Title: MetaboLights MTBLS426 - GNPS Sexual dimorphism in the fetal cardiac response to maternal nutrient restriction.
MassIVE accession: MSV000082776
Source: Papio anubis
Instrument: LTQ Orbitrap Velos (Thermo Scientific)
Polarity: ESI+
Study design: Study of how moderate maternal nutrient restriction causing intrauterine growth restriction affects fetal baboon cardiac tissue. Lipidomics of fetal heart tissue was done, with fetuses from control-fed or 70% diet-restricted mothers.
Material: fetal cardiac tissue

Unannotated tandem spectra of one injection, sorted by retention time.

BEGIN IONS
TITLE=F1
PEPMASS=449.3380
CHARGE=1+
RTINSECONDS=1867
431.4585 100
393.2076 26
419.0255 23
440.6785 18
389.4691 17
407.2088 14
309.3013 10
432.4930 9
383.2157 9
319.3546 8
377.4542 6
438.4334 6
350.3417 5
293.3389 5
169.0720 5
141.0894 5
211.1650 5
433.1899 5
END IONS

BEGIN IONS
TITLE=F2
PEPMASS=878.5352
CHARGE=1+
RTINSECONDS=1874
594.5385 100
712.4485 88
640.5125 70
819.7139 52
860.7208 28
666.5146 22
184.0363 14
846.6927 14
818.8925 8
817.5468 7
718.5930 7
579.7953 6
618.7297 6
816.2917 6
654.5638 5
842.6358 5
861.6837 5
684.5853 5
END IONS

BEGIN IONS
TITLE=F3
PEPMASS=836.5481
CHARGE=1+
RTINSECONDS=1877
184.0730 100
695.4840 22
653.4749 14
124.9996 7
146.9816 5
END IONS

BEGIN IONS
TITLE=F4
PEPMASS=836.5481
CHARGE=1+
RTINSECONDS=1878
651.6976 100
777.6564 40
818.6840 36
793.6477 26
695.7095 18
713.7754 10
184.0383 9
804.7339 7
776.8763 6
749.6302 6
650.8323 5
800.8417 4
END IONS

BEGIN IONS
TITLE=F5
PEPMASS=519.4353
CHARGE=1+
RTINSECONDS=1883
501.5175 100
510.6750 78
459.4364 37
466.5504 34
474.4788 33
252.2294 32
502.3806 31
453.1307 28
477.0410 26
461.4100 24
472.9717 24
329.3061 20
486.5886 19
483.8428 18
511.5236 17
313.3753 16
403.2511 16
410.9506 16
END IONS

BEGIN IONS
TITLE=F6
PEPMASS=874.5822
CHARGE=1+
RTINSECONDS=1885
856.7371 100
786.6426 90
840.8012 15
838.7877 12
184.0257 11
815.7133 10
842.7827 9
857.7062 9
689.8430 8
824.7931 8
822.7678 6
733.6549 5
814.6638 5
756.7690 5
774.6309 4
787.7097 4
606.6128 4
END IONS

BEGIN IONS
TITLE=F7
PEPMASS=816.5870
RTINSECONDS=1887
798.6964 100
716.5922 69
676.5696 35
675.5417 29
184.0140 27
780.7043 16
757.6508 9
631.6736 8
657.5397 8
799.8524 8
307.1472 5
END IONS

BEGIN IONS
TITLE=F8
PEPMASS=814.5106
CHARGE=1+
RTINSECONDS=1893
673.5941 100
796.6500 93
183.9867 29
778.6453 23
655.5634 18
629.7578 13
753.4961 7
754.6488 7
341.3167 7
755.6069 6
714.5467 5
795.8510 4
END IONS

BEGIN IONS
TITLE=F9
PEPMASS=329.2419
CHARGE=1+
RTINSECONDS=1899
253.0526 100
311.3307 37
251.0069 31
268.9770 28
137.0411 21
255.1562 20
271.1273 17
174.9131 16
247.0508 13
187.1885 13
273.1898 10
231.0479 7
286.0666 7
259.1772 6
157.0647 6
265.3226 6
224.9637 5
288.2279 5
END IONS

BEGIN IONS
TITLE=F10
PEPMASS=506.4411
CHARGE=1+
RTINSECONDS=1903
461.4351 100
311.3688 44
488.5537 44
489.5078 7
282.3142 7
165.1347 4
END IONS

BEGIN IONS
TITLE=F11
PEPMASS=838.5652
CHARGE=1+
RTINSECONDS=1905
184.0730 100
655.4893 57
779.4821 11
697.4987 11
655.6190 6
341.3048 5
707.3872 4
END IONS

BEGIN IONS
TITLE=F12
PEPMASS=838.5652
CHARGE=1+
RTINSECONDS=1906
779.6201 100
820.6384 56
653.6871 36
697.5926 25
795.5827 18
802.6537 11
655.6595 10
804.7929 9
778.9171 9
183.9754 8
780.7049 6
715.5684 5
698.5981 4
777.4833 4
END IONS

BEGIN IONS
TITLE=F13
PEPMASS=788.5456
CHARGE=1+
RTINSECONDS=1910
184.0041 100
770.6280 67
603.6266 32
729.5889 20
711.5389 8
688.5809 7
771.4626 7
756.6517 6
184.9993 5
647.7180 5
END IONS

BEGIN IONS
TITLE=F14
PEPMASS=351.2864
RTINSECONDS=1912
333.3968 100
293.2299 19
235.1182 18
137.1485 17
246.9990 14
256.1768 14
281.2815 13
211.2417 11
291.3460 9
277.2603 9
309.3504 9
310.3546 9
237.0948 9
334.3689 9
139.0506 9
219.1422 9
342.1703 8
191.2398 8
END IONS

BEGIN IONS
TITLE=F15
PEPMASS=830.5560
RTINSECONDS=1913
812.6141 100
183.9514 48
689.6282 31
771.6606 29
798.6647 17
794.6030 16
780.6790 13
796.5961 12
686.5301 11
644.3699 10
448.3228 10
813.6813 10
778.7194 10
590.4539 9
770.6813 9
392.4146 8
558.4818 8
618.6025 7
END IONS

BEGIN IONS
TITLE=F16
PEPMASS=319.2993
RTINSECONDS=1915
287.2658 100
269.3076 45
235.2078 24
259.2486 21
249.1599 20
237.2421 18
221.2422 16
177.1630 12
151.1357 12
202.2339 9
121.1458 8
181.1516 8
133.1707 7
149.1761 7
191.1516 7
195.1854 7
263.2357 7
163.2022 7
END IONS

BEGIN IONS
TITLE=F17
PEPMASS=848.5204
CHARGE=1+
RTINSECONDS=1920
830.5785 100
392.3576 94
688.5419 44
341.3056 40
789.4605 33
702.5844 29
812.7229 26
707.7055 26
616.5503 24
816.6694 22
780.6080 21
675.7466 21
676.6846 20
439.4323 19
184.0495 18
294.3694 16
730.6374 13
798.8016 12
END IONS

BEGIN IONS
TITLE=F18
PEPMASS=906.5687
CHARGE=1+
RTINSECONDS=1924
622.4553 100
668.5215 67
888.6621 40
674.6615 32
688.6737 28
746.6933 13
682.6743 9
712.6297 9
847.6763 8
889.7162 8
545.4618 8
184.0398 8
716.5433 8
325.3933 7
563.4758 7
740.6646 6
874.6415 5
872.8905 5
END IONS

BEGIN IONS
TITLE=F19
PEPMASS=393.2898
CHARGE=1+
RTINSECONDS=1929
281.2217 100
149.0147 52
150.0250 47
280.1497 41
150.9322 29
375.3091 27
279.1977 16
155.0564 16
166.9511 16
113.0090 14
168.0759 14
114.1093 10
333.3294 8
263.2217 8
376.4034 8
262.2000 7
351.2273 7
239.2900 6
END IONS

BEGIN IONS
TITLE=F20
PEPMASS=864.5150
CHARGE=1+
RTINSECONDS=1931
439.4447 100
846.6180 99
341.3533 71
723.5547 55
485.4085 46
479.5246 42
805.6399 31
580.5295 26
491.5284 23
626.4974 23
453.4500 23
505.5901 18
806.6216 14
562.5629 13
614.5545 13
395.4675 12
579.5460 12
602.5070 12
END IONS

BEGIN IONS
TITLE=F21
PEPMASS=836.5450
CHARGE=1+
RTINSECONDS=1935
653.4734 100
184.0730 52
565.3855 26
695.4826 22
777.4657 16
689.3776 15
146.9816 11
793.4611 5
748.4550 5
635.4629 5
653.6028 4
END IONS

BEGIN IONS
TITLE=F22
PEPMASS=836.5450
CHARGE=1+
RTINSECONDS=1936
777.5679 100
651.6339 26
818.6354 22
748.5270 21
793.6001 16
653.6846 12
695.6590 9
759.5764 6
667.5810 6
819.6602 5
END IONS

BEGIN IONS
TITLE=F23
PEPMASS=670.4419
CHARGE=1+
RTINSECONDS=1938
279.1823 100
392.3454 76
652.6791 39
529.5506 27
187.0925 4
163.0557 4
END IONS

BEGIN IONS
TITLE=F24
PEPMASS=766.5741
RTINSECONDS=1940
707.5486 100
183.9878 87
625.5795 25
748.5360 23
526.3711 19
749.6627 11
708.6132 9
757.6851 8
668.6780 6
706.7446 6
723.7480 4
734.4401 4
END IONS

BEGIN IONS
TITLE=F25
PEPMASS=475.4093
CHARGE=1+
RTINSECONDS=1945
459.4073 100
457.4631 87
419.4063 59
458.3761 41
415.2281 32
440.2999 27
466.8242 23
439.3979 20
443.3872 20
363.2390 17
431.4657 16
429.4502 13
362.3880 13
401.4395 13
297.6865 11
434.4608 11
137.0473 11
456.1253 10
END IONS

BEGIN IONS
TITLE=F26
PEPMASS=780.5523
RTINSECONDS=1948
721.6099 100
184.0341 30
597.6081 25
639.6713 19
762.6141 15
720.9791 6
722.5220 5
END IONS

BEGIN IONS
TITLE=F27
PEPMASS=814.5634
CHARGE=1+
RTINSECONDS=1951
796.6680 100
673.6235 72
714.5768 31
183.9863 22
778.6709 16
780.6862 15
655.6196 14
629.6435 14
674.5714 7
755.7039 5
341.4239 4
END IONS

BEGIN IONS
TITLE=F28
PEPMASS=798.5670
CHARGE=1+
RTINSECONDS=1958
780.6719 100
657.5414 14
184.0323 12
407.3093 9
558.5009 6
762.6318 6
392.4562 5
739.6168 5
781.6959 4
END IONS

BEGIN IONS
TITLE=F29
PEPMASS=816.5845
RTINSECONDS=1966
798.7086 100
716.6059 36
675.6690 34
183.9843 26
676.6891 22
657.6805 14
631.7959 10
782.8163 9
780.6169 9
757.6827 8
392.4410 7
674.8165 6
341.3759 4
185.1171 4
END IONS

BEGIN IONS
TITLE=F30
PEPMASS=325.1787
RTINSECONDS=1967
307.2842 100
293.3351 48
282.9247 32
265.0335 29
289.3036 18
279.3270 17
269.2228 16
267.2760 13
213.2166 12
316.1812 11
125.0174 8
306.3240 8
191.1528 8
107.9739 7
108.9841 7
251.2509 7
308.2149 6
177.0662 6
END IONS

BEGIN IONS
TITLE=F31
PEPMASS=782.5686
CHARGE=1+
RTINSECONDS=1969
183.9839 100
723.6977 59
641.6000 17
599.6046 13
764.6227 12
722.6694 7
END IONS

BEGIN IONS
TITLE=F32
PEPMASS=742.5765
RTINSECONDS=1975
184.0221 100
601.5982 26
724.6958 13
683.6490 10
725.6999 8
502.5614 7
627.6612 6
524.4241 6
635.7509 5
END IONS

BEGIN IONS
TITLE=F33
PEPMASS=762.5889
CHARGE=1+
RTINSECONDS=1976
184.0074 100
621.6319 72
744.6310 28
577.6608 28
496.4084 13
186.0902 12
185.0292 11
494.3709 9
664.6085 8
703.7782 7
719.5832 7
638.7290 6
373.3911 6
722.6246 5
745.4521 4
695.8531 4
END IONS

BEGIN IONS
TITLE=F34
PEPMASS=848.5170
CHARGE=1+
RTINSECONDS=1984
830.6558 100
392.4476 50
341.3135 35
707.6588 28
812.6472 24
780.7563 24
789.6722 20
663.7158 18
457.3703 15
678.6499 15
439.4149 14
688.5621 14
562.4918 12
184.0480 12
675.6089 12
798.7364 12
616.5822 12
596.5493 12
END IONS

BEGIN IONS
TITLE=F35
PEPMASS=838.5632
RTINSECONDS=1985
820.6315 100
653.5922 97
779.6747 64
697.5786 59
795.6662 20
183.9479 17
802.7188 15
679.6668 13
655.7106 11
700.6299 10
794.6907 10
778.9971 9
777.7003 9
715.6436 8
780.6413 8
806.6680 7
461.2863 5
746.0866 5
END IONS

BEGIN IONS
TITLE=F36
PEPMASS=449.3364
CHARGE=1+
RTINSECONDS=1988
431.3784 100
438.3395 25
389.3444 17
432.2626 16
441.1817 14
393.2158 14
433.0262 11
335.1112 10
319.1558 9
391.3727 9
321.3157 9
390.1909 8
410.8989 7
235.1765 7
396.3035 6
407.0502 6
125.0094 6
356.3355 6
END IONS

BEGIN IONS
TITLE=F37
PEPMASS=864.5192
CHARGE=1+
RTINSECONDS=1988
439.3411 100
184.0730 84
341.3045 30
151.1117 13
395.3145 8
173.0806 8
485.3481 7
99.0438 6
185.0775 5
790.4394 5
95.0851 4
95.0487 4
227.1260 4
END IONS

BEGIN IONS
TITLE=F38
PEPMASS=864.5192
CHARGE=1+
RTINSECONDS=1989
439.4999 100
846.6700 73
341.3900 52
485.5247 32
723.7255 26
580.5092 23
698.6330 18
479.5316 16
626.5844 16
529.4943 13
491.5439 13
562.5937 12
805.8071 12
804.9012 8
505.5408 8
499.4668 8
453.5065 7
510.4030 7
END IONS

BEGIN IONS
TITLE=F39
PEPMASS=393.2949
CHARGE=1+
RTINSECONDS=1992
375.4167 100
281.2575 82
149.0243 77
149.9122 69
280.1351 66
151.0305 65
154.9858 50
384.3788 42
333.3803 40
263.2199 39
376.3352 19
239.1480 18
114.1278 15
347.2337 14
365.6694 13
167.1497 13
291.1954 12
211.0748 12
END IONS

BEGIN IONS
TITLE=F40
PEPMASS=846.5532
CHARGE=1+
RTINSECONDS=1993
828.6505 100
594.4589 73
661.6959 42
787.4830 26
183.9879 23
814.7435 22
705.7690 18
680.5623 15
810.6856 13
390.3507 12
803.6551 12
496.4564 10
674.6724 10
686.6118 8
666.6154 7
341.3542 7
562.3419 5
662.7199 5
END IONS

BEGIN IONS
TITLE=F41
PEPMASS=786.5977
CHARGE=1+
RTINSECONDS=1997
183.9654 100
601.5956 34
645.5933 24
768.5789 10
727.6953 5
END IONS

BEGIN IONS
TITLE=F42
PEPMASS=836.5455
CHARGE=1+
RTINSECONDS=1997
184.0730 100
653.4736 40
695.4835 35
793.4619 10
651.5345 9
777.4612 7
653.6047 6
146.9818 5
565.3864 5
341.3075 5
567.3985 5
END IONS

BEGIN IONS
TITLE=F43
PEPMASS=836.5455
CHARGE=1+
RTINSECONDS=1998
651.6466 100
777.5581 65
818.6592 33
793.5759 23
695.5958 19
800.7511 9
653.7365 8
183.9933 6
713.6782 6
748.5388 5
652.7654 5
759.6409 5
775.8763 4
END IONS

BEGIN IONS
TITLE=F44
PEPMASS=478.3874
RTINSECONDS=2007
461.4860 100
460.4949 54
419.3184 38
436.4844 34
467.8313 28
418.3152 28
469.5080 27
421.3863 27
442.3540 21
341.4058 21
462.5414 16
155.0824 16
392.3508 13
213.1429 12
405.4415 11
379.3752 11
324.2399 11
245.1807 11
END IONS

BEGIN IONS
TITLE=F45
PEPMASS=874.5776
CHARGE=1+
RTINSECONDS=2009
856.6484 100
689.8033 21
184.0993 18
840.7723 18
842.7053 18
756.6017 17
784.6998 17
857.7235 14
768.7809 13
814.7068 11
702.6266 11
838.7685 10
824.7410 9
622.6608 8
815.7749 8
786.7177 7
728.7464 6
733.5557 6
END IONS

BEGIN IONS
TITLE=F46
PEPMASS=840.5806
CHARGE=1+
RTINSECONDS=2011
822.6273 100
655.6528 54
699.6150 28
740.6387 27
804.6951 18
781.5172 14
183.9435 11
700.5351 11
780.5815 10
572.4265 9
478.2780 9
782.7292 7
806.7608 5
502.3122 5
797.6002 5
681.6678 5
508.4892 5
392.4060 5
END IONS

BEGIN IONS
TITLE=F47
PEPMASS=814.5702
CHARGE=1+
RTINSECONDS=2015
796.6411 100
673.6019 88
183.9686 26
629.6266 19
655.5885 18
778.6564 17
780.6752 12
797.6226 8
674.5318 7
714.5207 7
461.3363 6
390.3430 6
755.6179 6
795.7682 5
339.2923 5
END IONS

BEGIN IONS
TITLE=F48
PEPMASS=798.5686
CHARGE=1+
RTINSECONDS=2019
780.6818 100
407.3090 25
657.6471 17
392.3951 15
184.0441 13
762.6852 9
739.7208 5
389.3155 4
639.7296 4
END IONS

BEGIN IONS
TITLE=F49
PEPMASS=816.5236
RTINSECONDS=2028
798.6127 100
675.5642 47
183.9855 34
780.6290 22
757.7079 21
631.6583 13
657.6226 12
676.5812 11
716.5507 10
755.6109 8
799.5433 8
639.5906 7
782.6761 7
762.6814 6
773.6890 5
462.3540 5
742.6060 5
407.3275 4
END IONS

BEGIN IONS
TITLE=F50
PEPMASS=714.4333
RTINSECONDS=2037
696.5369 100
573.5754 71
697.5875 9
655.6513 8
654.6951 7
668.0991 7
648.7251 6
692.5634 5
590.1776 5
599.7598 4
END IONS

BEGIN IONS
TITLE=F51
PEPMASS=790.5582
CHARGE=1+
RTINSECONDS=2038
605.6868 100
772.6793 17
184.0119 14
731.7643 6
649.6519 5
756.6797 4
END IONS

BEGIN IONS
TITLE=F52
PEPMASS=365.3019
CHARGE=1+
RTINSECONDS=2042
347.4153 100
305.2909 20
301.3639 17
276.1191 16
307.2448 15
200.0661 10
231.2647 9
247.2037 8
278.2711 7
320.3024 7
341.1786 7
335.4047 6
299.2669 6
291.2802 5
206.9314 5
297.2589 5
348.2612 5
280.1031 4
END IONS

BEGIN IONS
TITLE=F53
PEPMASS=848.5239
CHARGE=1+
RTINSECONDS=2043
830.5121 100
392.3436 77
636.5048 36
816.7040 32
682.4998 29
341.2810 28
798.6114 25
657.5728 24
707.6868 23
789.7455 22
780.6031 18
663.7300 16
575.4427 16
812.6478 16
688.5167 14
184.1350 14
580.4307 13
296.9068 12
END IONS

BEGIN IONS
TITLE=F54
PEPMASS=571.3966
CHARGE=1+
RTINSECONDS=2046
444.3891 100
553.5885 60
504.7639 52
554.5200 39
552.6396 22
438.4860 18
563.0902 18
459.6783 14
535.3945 12
321.0381 12
513.2094 11
511.2230 10
521.8618 10
500.4891 10
445.1451 10
372.3303 9
441.4799 8
564.9928 8
END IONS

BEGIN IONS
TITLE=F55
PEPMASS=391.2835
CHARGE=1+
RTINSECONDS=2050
148.9872 100
279.1911 92
113.0738 31
166.9771 22
71.0290 11
261.1672 11
END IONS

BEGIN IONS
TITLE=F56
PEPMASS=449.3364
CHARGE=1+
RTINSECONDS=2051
431.4246 100
432.3574 35
438.3669 30
389.2359 29
444.1057 18
391.3579 15
429.3786 15
404.2932 11
358.1827 10
433.2657 9
405.2998 8
309.2182 7
427.9516 7
409.3387 6
338.3382 6
340.3489 6
375.3481 5
439.7852 5
END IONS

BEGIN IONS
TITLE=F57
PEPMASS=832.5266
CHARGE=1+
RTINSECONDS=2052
814.5891 100
691.5643 99
341.3862 60
682.5549 55
780.6661 43
798.7428 40
642.5323 40
796.6143 32
673.7064 29
183.9488 29
773.6989 24
762.6472 24
782.5934 24
657.6323 23
453.4045 21
573.6138 20
800.7825 20
672.5268 19
END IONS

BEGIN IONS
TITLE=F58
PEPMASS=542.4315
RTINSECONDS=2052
542.4312 100
342.3268 54
341.3238 51
340.3209 29
123.1166 13
124.1198 7
284.2664 3
283.2624 3
368.3429 2
END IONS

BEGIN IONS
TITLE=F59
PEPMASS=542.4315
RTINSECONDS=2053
342.3230 100
341.3333 79
340.3307 40
524.5513 11
525.5328 9
285.2868 5
507.4428 5
END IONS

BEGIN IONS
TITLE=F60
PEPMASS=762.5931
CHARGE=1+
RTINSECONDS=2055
184.0201 100
621.5977 47
744.6718 39
577.6277 22
185.1518 10
185.9705 9
478.3463 9
719.6843 8
664.6718 8
745.7822 8
662.6169 7
494.3200 7
496.3328 6
639.5628 5
727.6950 5
704.6328 4
733.2963 4
END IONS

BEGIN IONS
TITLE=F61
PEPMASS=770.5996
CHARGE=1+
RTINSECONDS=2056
183.9786 100
629.5934 79
753.5867 50
752.6028 48
339.3439 42
459.2880 28
711.6083 24
407.2595 13
364.3259 10
712.5319 10
734.5347 9
738.5933 8
221.1738 8
502.4674 7
628.6715 7
726.7665 6
689.4890 6
647.5414 6
END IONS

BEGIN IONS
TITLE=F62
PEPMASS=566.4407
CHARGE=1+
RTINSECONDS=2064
381.3113 100
367.3326 62
549.5370 52
283.1376 36
548.5697 33
369.4572 16
557.9883 8
425.4052 8
187.1276 8
133.0730 8
459.3896 7
368.6515 6
395.4552 6
177.1536 6
514.4990 6
536.7251 5
507.5127 5
527.2891 5
END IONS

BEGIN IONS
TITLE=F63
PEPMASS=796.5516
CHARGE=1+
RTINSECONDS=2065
778.6895 100
184.0072 85
737.6667 57
655.6440 56
779.7855 10
760.6588 7
390.3868 7
613.5432 6
364.3208 6
738.5748 6
407.3089 6
637.7273 5
END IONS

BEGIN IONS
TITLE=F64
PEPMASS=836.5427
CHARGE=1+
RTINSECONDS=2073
651.6665 100
777.5813 39
818.6999 13
695.6143 8
184.0970 7
793.6841 7
804.7353 5
END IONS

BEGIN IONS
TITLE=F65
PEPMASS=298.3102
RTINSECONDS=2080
280.3026 100
239.2438 49
238.1979 35
281.1689 35
263.2253 33
240.2209 24
143.1348 16
198.9911 15
178.1932 12
253.1792 11
237.1948 11
256.2627 9
223.1552 9
193.9884 8
123.0932 8
244.2935 7
207.2402 7
192.9544 7
END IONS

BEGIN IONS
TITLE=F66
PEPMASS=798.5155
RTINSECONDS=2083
780.6707 100
407.3934 31
657.6298 23
392.3586 18
183.9924 18
762.6340 17
389.2388 9
698.6798 8
739.6466 8
738.7279 6
558.4865 6
END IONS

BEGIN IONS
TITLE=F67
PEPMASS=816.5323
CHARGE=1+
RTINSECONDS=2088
798.6196 100
675.5537 32
782.6675 31
183.9988 28
392.3063 19
657.6140 13
642.3832 12
780.5453 11
757.4992 11
676.5686 10
425.3239 9
639.5493 8
631.6779 7
461.2775 6
755.5673 6
764.7432 6
462.3190 5
784.5380 5
END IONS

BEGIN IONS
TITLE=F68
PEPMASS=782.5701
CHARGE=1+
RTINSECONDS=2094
183.9956 100
723.6655 62
641.6688 20
764.6528 17
599.7200 12
544.5083 6
722.7309 5
724.6450 4
END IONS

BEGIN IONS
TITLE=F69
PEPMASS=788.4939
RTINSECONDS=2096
183.9983 100
603.6447 70
770.6396 29
729.6572 25
647.6479 24
364.2745 24
598.5652 15
616.3391 11
185.0742 8
425.2976 6
548.4487 5
279.2317 5
642.5673 5
610.6077 5
769.9296 4
752.6655 4
475.5032 4
END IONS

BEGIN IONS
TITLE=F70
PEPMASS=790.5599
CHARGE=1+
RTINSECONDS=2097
605.6720 100
772.6733 23
184.0028 21
649.6793 7
731.7260 6
747.7237 4
756.8058 4
END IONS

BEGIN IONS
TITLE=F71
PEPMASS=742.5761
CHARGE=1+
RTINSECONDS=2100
183.9828 100
601.6060 18
724.5787 13
725.6893 7
683.5978 6
635.7592 5
684.6450 4
716.6825 4
END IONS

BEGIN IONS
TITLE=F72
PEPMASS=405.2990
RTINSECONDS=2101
247.0641 100
387.3954 85
148.9493 76
289.1801 66
141.1732 44
261.1790 43
279.1697 40
307.2319 33
275.1411 32
127.0963 31
99.1048 29
345.2354 25
388.3584 24
265.1825 23
361.4028 15
293.2730 13
106.1440 11
331.3221 10
END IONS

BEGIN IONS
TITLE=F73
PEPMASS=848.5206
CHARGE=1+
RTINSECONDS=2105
184.0730 100
173.0805 28
392.2921 11
201.0757 9
294.3147 8
151.1120 6
219.0862 5
END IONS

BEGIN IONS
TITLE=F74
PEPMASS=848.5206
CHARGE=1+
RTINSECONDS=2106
392.3153 100
830.5944 65
636.5009 33
682.5847 20
816.6746 19
789.6784 15
707.7555 12
564.4951 10
780.7951 9
610.4780 9
812.7297 7
341.2687 6
184.0821 6
696.6447 6
580.2028 6
482.2266 5
314.1535 5
798.7710 5
END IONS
